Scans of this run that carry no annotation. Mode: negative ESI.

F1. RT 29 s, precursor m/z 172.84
strong (>30%): 128.89 172.84
medium (5-30%): 156.95 157.97
weak (<5%): 100.08 130.89 158.00 158.97

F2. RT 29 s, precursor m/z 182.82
strong (>30%): 182.83

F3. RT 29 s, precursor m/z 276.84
strong (>30%): 172.84
medium (5-30%): 126.91 170.84 174.84 216.83 276.80
weak (<5%): 150.92

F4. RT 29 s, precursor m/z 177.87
strong (>30%): 176.92

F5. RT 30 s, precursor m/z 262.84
strong (>30%): 126.90 172.84
medium (5-30%): 103.00 132.52 160.99 175.01 216.83 218.83 220.82 220.83 244.91
weak (<5%): 160.85 173.37 219.84

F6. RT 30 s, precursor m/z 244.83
strong (>30%): 172.84
medium (5-30%): 126.90 174.84

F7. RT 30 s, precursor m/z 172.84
strong (>30%): 128.89 172.84
medium (5-30%): 157.97
weak (<5%): 100.04 100.08 119.11 158.51

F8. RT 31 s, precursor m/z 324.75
strong (>30%): 126.90 174.84

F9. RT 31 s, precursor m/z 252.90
strong (>30%): 126.90
medium (5-30%): 128.89 147.97 166.90 170.88 172.84

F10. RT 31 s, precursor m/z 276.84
strong (>30%): 170.84 172.84
medium (5-30%): 126.90 174.84 214.83 216.83

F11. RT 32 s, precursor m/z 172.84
strong (>30%): 128.89 172.84
weak (<5%): 113.98 141.06 157.42 157.95 157.97

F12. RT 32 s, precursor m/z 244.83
strong (>30%): 172.84
medium (5-30%): 110.65 126.91

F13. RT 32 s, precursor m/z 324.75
strong (>30%): 126.90 170.84 228.83
medium (5-30%): 218.83

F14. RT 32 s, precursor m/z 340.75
strong (>30%): 126.90
medium (5-30%): 136.99 144.93 179.00 262.84

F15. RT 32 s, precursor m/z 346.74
strong (>30%): 126.90 265.82 267.82 346.74
medium (5-30%): 142.91 144.91 186.90 188.90 237.83 239.82 244.83 246.83 262.84 264.84 269.82 274.84 276.83 344.74
weak (<5%): 154.98 172.84 182.98

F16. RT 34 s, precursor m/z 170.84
strong (>30%): 126.89 155.95 170.84

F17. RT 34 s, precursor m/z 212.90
strong (>30%): 170.84

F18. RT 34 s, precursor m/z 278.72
strong (>30%): 172.84 174.84 216.83
medium (5-30%): 126.90 200.84 278.71

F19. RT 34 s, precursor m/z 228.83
strong (>30%): 126.91
medium (5-30%): 120.91

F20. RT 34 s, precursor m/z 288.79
strong (>30%): 110.06 216.80

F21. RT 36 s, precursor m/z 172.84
strong (>30%): 128.89 172.84
medium (5-30%): 129.97

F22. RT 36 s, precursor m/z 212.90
strong (>30%): 170.84

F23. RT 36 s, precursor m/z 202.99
strong (>30%): 124.99 142.97 156.98 160.98 174.99

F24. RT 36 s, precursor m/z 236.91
strong (>30%): 223.02

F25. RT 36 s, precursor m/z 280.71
strong (>30%): 174.84 200.92 202.83 280.71

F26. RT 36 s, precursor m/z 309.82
strong (>30%): 126.91 172.84

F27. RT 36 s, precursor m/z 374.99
strong (>30%): 126.90 217.00 294.69 296.69
medium (5-30%): 160.84 218.01 292.69

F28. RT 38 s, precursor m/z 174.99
strong (>30%): 132.98 161.83 174.84

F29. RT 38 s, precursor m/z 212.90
strong (>30%): 170.84

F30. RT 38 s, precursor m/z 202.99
strong (>30%): 114.97 132.98 142.97 156.98 174.99

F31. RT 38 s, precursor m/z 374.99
strong (>30%): 217.00 294.69
medium (5-30%): 126.90 174.99 178.85 216.80 296.68

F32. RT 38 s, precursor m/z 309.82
strong (>30%): 126.91
medium (5-30%): 171.98

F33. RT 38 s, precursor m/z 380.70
strong (>30%): 126.90
medium (5-30%): 380.71

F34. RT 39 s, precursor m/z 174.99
strong (>30%): 132.98

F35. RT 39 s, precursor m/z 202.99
strong (>30%): 112.99 125.12 174.99

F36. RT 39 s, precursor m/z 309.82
strong (>30%): 126.91

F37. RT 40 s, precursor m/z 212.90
strong (>30%): 170.84

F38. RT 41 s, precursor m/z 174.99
strong (>30%): 131.00 132.98

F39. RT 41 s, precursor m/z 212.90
strong (>30%): 170.85

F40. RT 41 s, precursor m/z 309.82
strong (>30%): 126.90
medium (5-30%): 171.98

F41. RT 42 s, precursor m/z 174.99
strong (>30%): 132.98

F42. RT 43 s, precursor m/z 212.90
strong (>30%): 170.85 212.89

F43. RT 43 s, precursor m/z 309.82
strong (>30%): 126.90

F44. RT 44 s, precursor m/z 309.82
strong (>30%): 126.90
medium (5-30%): 220.83

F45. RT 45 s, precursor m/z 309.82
strong (>30%): 126.91
medium (5-30%): 226.84 230.89

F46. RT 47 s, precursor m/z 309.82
strong (>30%): 126.90

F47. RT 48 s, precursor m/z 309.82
strong (>30%): 126.90

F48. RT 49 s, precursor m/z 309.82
strong (>30%): 126.90

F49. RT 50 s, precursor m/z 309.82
strong (>30%): 126.91

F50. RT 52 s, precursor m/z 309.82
strong (>30%): 126.90 266.82

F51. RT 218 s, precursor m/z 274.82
strong (>30%): 118.91 120.91

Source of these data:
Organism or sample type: Asparagopsis taxiformis
MS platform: Bruker timsTOF
Time: Summer
Material: gametophyte thalli
Sampling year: 2021
This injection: site: Shikmona; sample source: sample
Study: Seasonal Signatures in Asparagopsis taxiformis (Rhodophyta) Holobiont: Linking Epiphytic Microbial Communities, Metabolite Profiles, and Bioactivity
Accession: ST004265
